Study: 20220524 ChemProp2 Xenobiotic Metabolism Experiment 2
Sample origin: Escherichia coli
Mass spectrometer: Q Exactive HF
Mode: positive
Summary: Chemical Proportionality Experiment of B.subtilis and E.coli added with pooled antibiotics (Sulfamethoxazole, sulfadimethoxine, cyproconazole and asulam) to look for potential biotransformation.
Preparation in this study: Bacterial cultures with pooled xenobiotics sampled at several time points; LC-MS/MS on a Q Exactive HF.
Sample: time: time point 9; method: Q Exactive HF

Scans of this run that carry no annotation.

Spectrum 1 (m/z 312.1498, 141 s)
++ (4–15 %)	167.0814 / 224.8900 / 243.1284 / 253.1129 / 268.0817 / 271.1225 / 286.0913 / 287.1179 / 289.0988 / 289.1704 / 312.1495
+++ (15–50 %)	160.0551 / 269.1081
++++ (> 50 %)	289.1338

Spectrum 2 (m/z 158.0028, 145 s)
+ (≤ 4 %)	148.0189
++ (4–15 %)	72.0814 / 78.9976 / 113.0598
+++ (15–50 %)	97.0080 / 106.9923
++++ (> 50 %)	125.0026

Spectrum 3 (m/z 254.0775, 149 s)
++ (4–15 %)	61.0113 / 103.0526 / 133.0322 / 156.0118 / 176.1076 / 236.1195
+++ (15–50 %)	209.1073 / 217.7643 / 217.7912
++++ (> 50 %)	105.0702 / 254.0786

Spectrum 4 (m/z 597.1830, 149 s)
+ (≤ 4 %)	64.0880 / 569.4604
++ (4–15 %)	79.1007 / 141.1377 / 224.8921 / 325.0660 / 343.0298 / 353.0607 / 569.1808
+++ (15–50 %)	371.0739
++++ (> 50 %)	343.0769

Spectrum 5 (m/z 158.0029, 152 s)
+ (≤ 4 %)	148.0186
++ (4–15 %)	72.0813 / 78.9975 / 113.0600 / 130.0650
+++ (15–50 %)	97.0079 / 106.9922
++++ (> 50 %)	125.0026

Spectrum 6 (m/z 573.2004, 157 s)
+ (≤ 4 %)	84.9600 / 221.1079 / 221.1304 / 301.1160 / 324.1024 / 370.1042
++ (4–15 %)	283.0741 / 347.0918
+++ (15–50 %)	329.0800
++++ (> 50 %)	301.0858 / 319.0962

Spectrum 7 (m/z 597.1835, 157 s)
+ (≤ 4 %)	297.0714 / 303.3272 / 307.0589 / 343.0291 / 453.7723
++ (4–15 %)	371.0700 / 569.1874
+++ (15–50 %)	353.0608
++++ (> 50 %)	343.0767

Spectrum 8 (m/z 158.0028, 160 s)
+ (≤ 4 %)	148.0185
++ (4–15 %)	72.0814 / 78.9976 / 113.0597
+++ (15–50 %)	97.0080 / 106.9922
++++ (> 50 %)	125.0026

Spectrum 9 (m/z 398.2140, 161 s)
+ (≤ 4 %)	90.0102 / 166.0379 / 178.0347 / 201.7816
++ (4–15 %)	74.0970 / 118.0319 / 137.0685 / 157.0414 / 221.0258
+++ (15–50 %)	106.9987 / 124.0251 / 147.0584 / 307.1147
++++ (> 50 %)	195.0620

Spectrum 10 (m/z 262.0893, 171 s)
+ (≤ 4 %)	83.0169 / 91.0551 / 107.0490
++ (4–15 %)	70.0656 / 93.0700 / 119.0490 / 136.0753 / 137.0789 / 167.0522 / 224.9080
+++ (15–50 %)	214.0861
++++ (> 50 %)	121.0649 / 142.0321 / 262.0921

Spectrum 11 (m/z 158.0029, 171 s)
+ (≤ 4 %)	148.0180
++ (4–15 %)	72.0815 / 78.9975 / 113.0600
+++ (15–50 %)	97.0080 / 106.9923
++++ (> 50 %)	125.0027

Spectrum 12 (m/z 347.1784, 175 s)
+ (≤ 4 %)	161.1373 / 196.8801 / 215.2233 / 219.0135 / 243.1599 / 257.1678 / 278.3251 / 303.3411 / 327.1782
++ (4–15 %)	105.0703 / 218.9874 / 255.1499 / 256.1569
++++ (> 50 %)	347.1786

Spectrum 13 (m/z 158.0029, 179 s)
+ (≤ 4 %)	148.0176
++ (4–15 %)	72.0813 / 78.9975 / 113.0600
+++ (15–50 %)	97.0080 / 106.9923
++++ (> 50 %)	125.0026

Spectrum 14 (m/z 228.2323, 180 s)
++ (4–15 %)	181.0969
++++ (> 50 %)	228.2320

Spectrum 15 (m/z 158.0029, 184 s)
+ (≤ 4 %)	148.0186
++ (4–15 %)	72.0814 / 78.9976 / 113.0599
+++ (15–50 %)	97.0080 / 106.9923
++++ (> 50 %)	125.0026

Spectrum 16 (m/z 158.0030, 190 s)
+ (≤ 4 %)	148.0184
++ (4–15 %)	72.0814 / 78.9976 / 113.0598
+++ (15–50 %)	97.0080 / 106.9923
++++ (> 50 %)	125.0027

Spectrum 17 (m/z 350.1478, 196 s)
++ (4–15 %)	66.9604 / 72.9421 / 74.0969 / 201.9827 / 216.1043 / 217.1087 / 224.9017 / 289.1286 / 342.2508 / 350.1454
++++ (> 50 %)	205.0948

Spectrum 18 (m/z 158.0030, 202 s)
++ (4–15 %)	72.0813 / 78.9976 / 113.0598 / 148.0184
+++ (15–50 %)	97.0080 / 106.9923
++++ (> 50 %)	125.0026

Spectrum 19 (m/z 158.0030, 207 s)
+ (≤ 4 %)	148.0185
++ (4–15 %)	72.0815 / 78.9977 / 113.0597
+++ (15–50 %)	97.0080 / 106.9923
++++ (> 50 %)	125.0027

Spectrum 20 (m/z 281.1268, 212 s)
++ (4–15 %)	75.0837 / 110.8628 / 163.1226 / 273.2314
+++ (15–50 %)	73.0473 / 91.0575 / 121.0647 / 164.1064 / 224.9002
++++ (> 50 %)	144.0444 / 266.9984 / 281.1271

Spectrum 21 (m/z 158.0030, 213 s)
+ (≤ 4 %)	148.0187
++ (4–15 %)	72.0814 / 78.9975 / 113.0599
+++ (15–50 %)	97.0080 / 106.9923
++++ (> 50 %)	125.0027

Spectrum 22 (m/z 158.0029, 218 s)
++ (4–15 %)	72.0814 / 78.9977 / 113.0598 / 148.0186
+++ (15–50 %)	97.0080 / 106.9922
++++ (> 50 %)	125.0026

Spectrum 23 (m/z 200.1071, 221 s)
+ (≤ 4 %)	59.0114 / 158.0955 / 172.1121
++ (4–15 %)	74.0970 / 75.1002 / 96.0443 / 117.0702 / 194.9433
+++ (15–50 %)	91.0547
++++ (> 50 %)	105.0702 / 200.1101

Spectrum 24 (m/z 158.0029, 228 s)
+ (≤ 4 %)	148.0182
++ (4–15 %)	72.0814 / 78.9974 / 113.0600
+++ (15–50 %)	97.0079 / 106.9922
++++ (> 50 %)	125.0026

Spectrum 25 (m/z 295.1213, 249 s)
+ (≤ 4 %)	70.0738 / 141.9948
++ (4–15 %)	69.0704 / 71.0376 / 71.0439 / 140.9917
+++ (15–50 %)	295.1213
++++ (> 50 %)	70.0406 / 127.0124 / 128.0158

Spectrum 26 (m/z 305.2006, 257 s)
+ (≤ 4 %)	71.0524 / 132.0048
++ (4–15 %)	137.0454 / 201.1381 / 224.8848
+++ (15–50 %)	105.0702 / 214.0564
++++ (> 50 %)	305.2006

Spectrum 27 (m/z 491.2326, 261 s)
++ (4–15 %)	56.9738 / 93.0705 / 146.0605 / 224.8968 / 326.1518 / 341.2682
+++ (15–50 %)	105.0335 / 234.0908 / 491.2326
++++ (> 50 %)	121.0649 / 354.1492

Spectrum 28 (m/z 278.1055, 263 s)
+ (≤ 4 %)	182.2235 / 202.1588 / 273.7968
++ (4–15 %)	125.0155 / 136.9479 / 219.9183 / 219.9444 / 278.1055
+++ (15–50 %)	222.1237
++++ (> 50 %)	70.0406

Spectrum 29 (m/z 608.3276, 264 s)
++ (4–15 %)	57.0705 / 209.9145 / 224.8971 / 397.3385 / 550.3337
++++ (> 50 %)	74.0970

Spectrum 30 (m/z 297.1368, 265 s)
++ (4–15 %)	55.0547 / 71.0375 / 71.0439 / 124.8839 / 156.0468 / 224.8286 / 234.9677 / 267.0009 / 283.0286
+++ (15–50 %)	297.1377
++++ (> 50 %)	70.0405 / 127.0124 / 128.0157

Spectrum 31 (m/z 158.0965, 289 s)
+ (≤ 4 %)	55.9350 / 57.0703 / 116.0705 / 146.9606
++ (4–15 %)	72.0815 / 78.9976 / 102.0916 / 113.0598 / 148.0183
+++ (15–50 %)	97.0080 / 106.9922
++++ (> 50 %)	125.0026 / 158.0964

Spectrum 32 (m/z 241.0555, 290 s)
++ (4–15 %)	61.9729 / 105.0338 / 108.0687 / 123.0554 / 212.0541
+++ (15–50 %)	208.0761 / 209.0835
++++ (> 50 %)	241.0553

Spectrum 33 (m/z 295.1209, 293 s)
++ (4–15 %)	71.0376 / 127.0124 / 128.0157 / 295.1210
+++ (15–50 %)	71.0439
++++ (> 50 %)	70.0405

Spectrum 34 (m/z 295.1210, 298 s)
+ (≤ 4 %)	218.7975
++ (4–15 %)	71.0375 / 71.0438 / 128.0158 / 295.1210
+++ (15–50 %)	127.0124
++++ (> 50 %)	70.0406

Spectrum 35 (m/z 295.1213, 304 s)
+ (≤ 4 %)	122.9601 / 236.9668
++ (4–15 %)	71.0375 / 128.0157 / 295.1213
+++ (15–50 %)	71.0438 / 127.0122
++++ (> 50 %)	70.0406

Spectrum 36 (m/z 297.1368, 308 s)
++ (4–15 %)	71.0374 / 127.0124 / 128.0158 / 297.1366
+++ (15–50 %)	71.0437
++++ (> 50 %)	70.0406

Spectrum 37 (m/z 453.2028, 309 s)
+ (≤ 4 %)	211.0244
++ (4–15 %)	224.8899 / 247.1261 / 291.1153 / 349.1396
+++ (15–50 %)	301.1372
++++ (> 50 %)	105.0702 / 453.2019

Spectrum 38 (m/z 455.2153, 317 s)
+ (≤ 4 %)	59.9939 / 294.8342
++ (4–15 %)	220.8010 / 220.8253 / 236.9143 / 249.1383 / 293.1283
+++ (15–50 %)	303.1496 / 351.1513
++++ (> 50 %)	105.0702 / 455.2153

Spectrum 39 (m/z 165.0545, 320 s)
+ (≤ 4 %)	79.0548 / 83.0606 / 95.0495 / 107.0128 / 107.0494 / 109.0648 / 124.0869 / 125.0599 / 135.0444 / 137.0592
++ (4–15 %)	122.0363 / 150.0311
++++ (> 50 %)	165.0545

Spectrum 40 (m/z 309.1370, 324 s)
+ (≤ 4 %)	83.0858 / 140.9921 / 213.0550
++ (4–15 %)	71.0375 / 127.0125 / 128.0156
+++ (15–50 %)	71.0439 / 123.0243 / 309.1347
++++ (> 50 %)	70.0406

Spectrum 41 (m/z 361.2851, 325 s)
++ (4–15 %)	57.0703 / 270.3045 / 303.3149 / 335.6924
+++ (15–50 %)	220.2090
++++ (> 50 %)	74.0970

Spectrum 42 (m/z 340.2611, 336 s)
+ (≤ 4 %)	99.0816 / 303.3347
++ (4–15 %)	57.0706 / 155.0473 / 221.0586
++++ (> 50 %)	74.0970 / 98.9844

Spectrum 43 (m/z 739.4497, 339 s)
+ (≤ 4 %)	65.9117
++ (4–15 %)	61.0852 / 118.0500 / 216.9860 / 220.1082 / 287.1933 / 342.3383 / 423.1866 / 569.3738
+++ (15–50 %)	739.4524
++++ (> 50 %)	198.9743

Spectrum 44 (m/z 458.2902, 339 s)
+ (≤ 4 %)	303.3293
++ (4–15 %)	57.0705 / 133.0651
++++ (> 50 %)	74.0970

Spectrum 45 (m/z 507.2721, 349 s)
+ (≤ 4 %)	142.1875 / 155.0671 / 208.0926 / 303.1892 / 457.3379
++ (4–15 %)	220.1611
++++ (> 50 %)	507.2680

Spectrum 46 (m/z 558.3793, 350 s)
+ (≤ 4 %)	111.0797 / 383.4042 / 402.8270 / 522.7245
++ (4–15 %)	57.0706 / 133.1010 / 190.8687 / 303.3135 / 303.3493
++++ (> 50 %)	74.0971

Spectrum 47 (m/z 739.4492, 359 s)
+ (≤ 4 %)	72.0451 / 124.9372 / 125.9044 / 427.7326 / 436.0770 / 475.2400
++ (4–15 %)	118.0497 / 176.9918 / 216.9844 / 219.8193 / 287.1951 / 423.1895
+++ (15–50 %)	739.4475
++++ (> 50 %)	198.9742

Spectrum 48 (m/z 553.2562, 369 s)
++ (4–15 %)	57.0705 / 60.0395 / 71.0860 / 72.0242 / 81.0704 / 85.1018 / 89.9085 / 94.9646 / 95.0853 / 240.7364 / 303.3414 / 368.7817 / 419.1833
++++ (> 50 %)	553.2563

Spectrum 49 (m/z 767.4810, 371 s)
+ (≤ 4 %)	209.1952 / 303.3140 / 423.1877 / 451.2184 / 475.2438 / 752.5834
++ (4–15 %)	124.9378 / 176.9921 / 216.9852 / 218.2186
+++ (15–50 %)	767.4811
++++ (> 50 %)	198.9742

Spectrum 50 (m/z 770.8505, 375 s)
++ (4–15 %)	90.9381 / 95.9507 / 105.1048 / 303.3161
+++ (15–50 %)	217.8520 / 217.8786 / 362.9260
++++ (> 50 %)	90.9770 / 158.9642 / 226.9513

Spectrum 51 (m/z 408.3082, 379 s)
++ (4–15 %)	89.0599 / 108.0421 / 136.0726 / 150.0884 / 164.1040 / 178.1207 / 192.1358 / 206.1505
+++ (15–50 %)	74.0971 / 94.0267 / 217.8379 / 250.1775 / 266.1712
++++ (> 50 %)	81.0190

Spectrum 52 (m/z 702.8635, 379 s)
+ (≤ 4 %)	89.0601 / 201.0832
++ (4–15 %)	303.3348 / 696.5126
++++ (> 50 %)	90.9771 / 158.9639 / 226.9513

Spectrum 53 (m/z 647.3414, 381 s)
+ (≤ 4 %)	154.8088 / 197.9097 / 303.3222
++ (4–15 %)	71.9251 / 219.8566 / 527.3923
++++ (> 50 %)	647.3414

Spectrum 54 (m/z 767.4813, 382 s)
+ (≤ 4 %)	124.9372 / 128.1422 / 315.2263 / 317.2066 / 423.1884 / 472.8475 / 475.2438 / 497.2263 / 505.0614
++ (4–15 %)	176.9919 / 216.9848 / 303.3271
+++ (15–50 %)	767.4821
++++ (> 50 %)	198.9742

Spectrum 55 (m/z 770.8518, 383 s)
+ (≤ 4 %)	82.9942 / 105.9050 / 185.8634
++ (4–15 %)	199.1684 / 294.9362 / 303.3293 / 362.9263
++++ (> 50 %)	90.9771 / 158.9639 / 226.9514

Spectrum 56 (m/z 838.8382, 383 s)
++ (4–15 %)	62.9597 / 153.1028 / 190.0529 / 237.9859 / 294.9385 / 303.3358 / 317.9827 / 592.3297
+++ (15–50 %)	90.9770 / 362.9251
++++ (> 50 %)	158.9641 / 226.9512

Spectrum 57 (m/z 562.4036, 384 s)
++ (4–15 %)	56.9249 / 57.0705 / 84.0483 / 89.0600 / 107.1108 / 173.9892 / 377.1859
+++ (15–50 %)	218.9246
++++ (> 50 %)	74.0970

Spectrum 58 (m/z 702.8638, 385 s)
+ (≤ 4 %)	222.9859 / 264.1213 / 359.2412 / 608.8617
++ (4–15 %)	303.3297 / 362.9295
++++ (> 50 %)	90.9771 / 158.9640 / 226.9513

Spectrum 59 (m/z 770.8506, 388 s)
+ (≤ 4 %)	83.9522 / 86.9057 / 235.9696 / 262.2862 / 345.0116 / 354.2759 / 382.9707 / 400.9850
++ (4–15 %)	221.2177 / 362.9266
+++ (15–50 %)	158.9643
++++ (> 50 %)	90.9771 / 226.9510

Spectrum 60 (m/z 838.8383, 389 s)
++ (4–15 %)	79.0901 / 303.3200 / 609.8665 / 730.7045
+++ (15–50 %)	90.9770 / 158.9642 / 362.9250
++++ (> 50 %)	226.9516

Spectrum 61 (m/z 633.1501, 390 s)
+ (≤ 4 %)	52.0325 / 90.9477 / 185.8475 / 274.2796 / 303.3142 / 303.3479 / 317.2548 / 409.6734
++++ (> 50 %)	633.1498

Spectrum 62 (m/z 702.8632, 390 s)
+ (≤ 4 %)	89.0599 / 224.9440 / 362.9276
++++ (> 50 %)	90.9771 / 158.9641 / 226.9512

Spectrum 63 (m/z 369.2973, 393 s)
++ (4–15 %)	96.9219 / 137.9071 / 174.1825 / 183.1271 / 303.3044 / 303.3374
++++ (> 50 %)	369.2977

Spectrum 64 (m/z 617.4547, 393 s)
++ (4–15 %)	90.9772 / 218.9196 / 303.3403 / 449.9232 / 465.3812 / 467.8465 / 513.3867 / 518.5056
++++ (> 50 %)	105.0702 / 617.4547

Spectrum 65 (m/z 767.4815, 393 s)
+ (≤ 4 %)	124.9371 / 171.9699 / 279.2249 / 372.8274 / 475.2439 / 517.7835 / 596.2681
++ (4–15 %)	176.9923 / 198.9949 / 216.9846 / 303.3289 / 315.2270
+++ (15–50 %)	767.4833
++++ (> 50 %)	198.9742

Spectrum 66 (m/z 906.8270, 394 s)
++ (4–15 %)	169.8421 / 224.9471 / 430.9172 / 796.2140
+++ (15–50 %)	90.9770 / 362.9251
++++ (> 50 %)	158.9641 / 226.9514

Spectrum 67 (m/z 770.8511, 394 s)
+ (≤ 4 %)	69.0745 / 127.9353
++ (4–15 %)	294.9384 / 303.3269 / 362.9261
++++ (> 50 %)	90.9771 / 158.9641 / 226.9515

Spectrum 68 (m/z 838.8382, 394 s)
++ (4–15 %)	128.9257 / 303.3284 / 430.9150 / 452.1296 / 480.4575
+++ (15–50 %)	90.9771 / 362.9247
++++ (> 50 %)	158.9642 / 226.9515

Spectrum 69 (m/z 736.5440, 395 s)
+ (≤ 4 %)	176.1324
++ (4–15 %)	57.0706 / 217.9598 / 303.3121 / 303.3463 / 439.2045 / 495.2661 / 551.3289
+++ (15–50 %)	217.9320
++++ (> 50 %)	74.0970

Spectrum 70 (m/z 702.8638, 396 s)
+ (≤ 4 %)	240.9545
++ (4–15 %)	224.9436 / 226.9263 / 362.9231
++++ (> 50 %)	90.9771 / 158.9640 / 226.9513

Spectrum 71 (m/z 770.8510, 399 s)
+ (≤ 4 %)	66.0729
++ (4–15 %)	108.1360 / 294.9363 / 303.3398 / 362.9269
++++ (> 50 %)	90.9771 / 158.9641 / 226.9515

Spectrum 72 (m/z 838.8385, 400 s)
++ (4–15 %)	88.9297 / 102.1306 / 168.2050 / 176.1615 / 200.0368 / 203.1301 / 362.9246 / 645.8293 / 719.6588
+++ (15–50 %)	90.9771 / 158.9642 / 221.2073
++++ (> 50 %)	226.9514

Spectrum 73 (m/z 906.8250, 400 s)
++ (4–15 %)	150.1107 / 187.0210 / 222.0165 / 222.0391 / 222.1612 / 330.8169 / 405.2343 / 430.9102
+++ (15–50 %)	90.9771 / 362.9257
++++ (> 50 %)	158.9639 / 226.9516

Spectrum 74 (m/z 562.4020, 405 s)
+ (≤ 4 %)	60.9978 / 96.9221 / 303.8384 / 321.1229 / 394.4040 / 426.6898
++ (4–15 %)	57.0705 / 377.1836 / 528.2335 / 562.3984
++++ (> 50 %)	74.0970

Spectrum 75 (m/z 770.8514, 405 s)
+ (≤ 4 %)	74.0968 / 130.9528 / 147.9927 / 335.1457 / 637.7435 / 741.7485
++ (4–15 %)	224.9456 / 294.9393 / 362.9257
++++ (> 50 %)	90.9771 / 158.9639 / 226.9510

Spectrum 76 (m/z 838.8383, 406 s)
+ (≤ 4 %)	73.0501 / 303.3146 / 648.1651
++ (4–15 %)	294.9359 / 303.3452 / 362.9271
+++ (15–50 %)	90.9771 / 158.9641
++++ (> 50 %)	226.9512

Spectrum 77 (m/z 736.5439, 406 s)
+ (≤ 4 %)	135.8781 / 147.8959
++ (4–15 %)	57.0705 / 221.2017 / 221.2264 / 303.3327 / 495.2638 / 728.5462
++++ (> 50 %)	74.0970

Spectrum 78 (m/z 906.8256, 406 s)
+ (≤ 4 %)	67.0316
++ (4–15 %)	137.0392 / 303.3181
+++ (15–50 %)	90.9770 / 158.9643 / 362.9258
++++ (> 50 %)	226.9513

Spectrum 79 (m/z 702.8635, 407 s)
+ (≤ 4 %)	75.0048 / 136.8953 / 162.9842 / 226.9901 / 362.9248
++++ (> 50 %)	90.9771 / 158.9640 / 226.9513

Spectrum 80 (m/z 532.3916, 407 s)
++ (4–15 %)	57.0706 / 100.0507 / 224.2477 / 253.9407
+++ (15–50 %)	532.3876
++++ (> 50 %)	74.0970

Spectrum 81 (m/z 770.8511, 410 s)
+ (≤ 4 %)	294.9400 / 589.3958
++ (4–15 %)	362.9244
++++ (> 50 %)	90.9771 / 158.9641 / 226.9512

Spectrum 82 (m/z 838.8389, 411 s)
+ (≤ 4 %)	91.9369 / 327.1761 / 510.5107 / 554.8569
++ (4–15 %)	226.9266 / 294.9370 / 430.9108
+++ (15–50 %)	90.9771 / 158.9641 / 362.9275
++++ (> 50 %)	226.9514

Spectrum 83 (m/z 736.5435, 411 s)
++ (4–15 %)	57.0706 / 74.0728 / 99.9008 / 214.2290 / 221.1987 / 293.3547 / 302.0481 / 383.1374 / 439.2018 / 495.2672 / 551.3267
++++ (> 50 %)	74.0970

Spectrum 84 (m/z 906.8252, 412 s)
+ (≤ 4 %)	224.9607 / 825.2775
++ (4–15 %)	224.9387 / 324.8127 / 430.9132
+++ (15–50 %)	90.9773 / 158.9642 / 362.9279
++++ (> 50 %)	226.9513

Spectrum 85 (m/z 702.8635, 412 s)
+ (≤ 4 %)	89.0598 / 294.9381 / 303.3116
++ (4–15 %)	362.9248
++++ (> 50 %)	90.9771 / 158.9641 / 226.9514

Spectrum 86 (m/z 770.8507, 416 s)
+ (≤ 4 %)	58.0283 / 153.8968 / 303.3323 / 338.7038 / 538.2012
++ (4–15 %)	294.9401 / 362.9270
++++ (> 50 %)	90.9771 / 158.9640 / 226.9513

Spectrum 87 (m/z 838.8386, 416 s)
+ (≤ 4 %)	149.8053
++ (4–15 %)	219.0216 / 219.0475 / 294.9398 / 430.9115
+++ (15–50 %)	90.9771 / 362.9248
++++ (> 50 %)	158.9642 / 226.9515

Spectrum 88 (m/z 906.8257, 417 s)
+ (≤ 4 %)	85.0522 / 172.1586 / 209.7881 / 224.9583 / 299.0190 / 313.1865 / 353.2566 / 378.4153 / 634.0652
++ (4–15 %)	430.9127
+++ (15–50 %)	90.9771 / 158.9640 / 362.9254
++++ (> 50 %)	226.9514

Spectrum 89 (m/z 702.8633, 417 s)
+ (≤ 4 %)	221.1996 / 221.2238 / 593.4827
++ (4–15 %)	362.9240
++++ (> 50 %)	90.9770 / 158.9640 / 226.9514

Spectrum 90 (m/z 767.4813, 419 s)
++ (4–15 %)	84.0722 / 176.9927 / 200.8909 / 209.9686 / 216.9839 / 222.0334 / 248.0519 / 298.9308 / 315.2232 / 451.2155 / 471.9348
+++ (15–50 %)	767.4789
++++ (> 50 %)	198.9741

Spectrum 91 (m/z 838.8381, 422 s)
+ (≤ 4 %)	426.3678 / 629.2392
++ (4–15 %)	294.9382 / 303.3372
+++ (15–50 %)	90.9771 / 158.9641 / 217.8865 / 362.9266
++++ (> 50 %)	226.9512
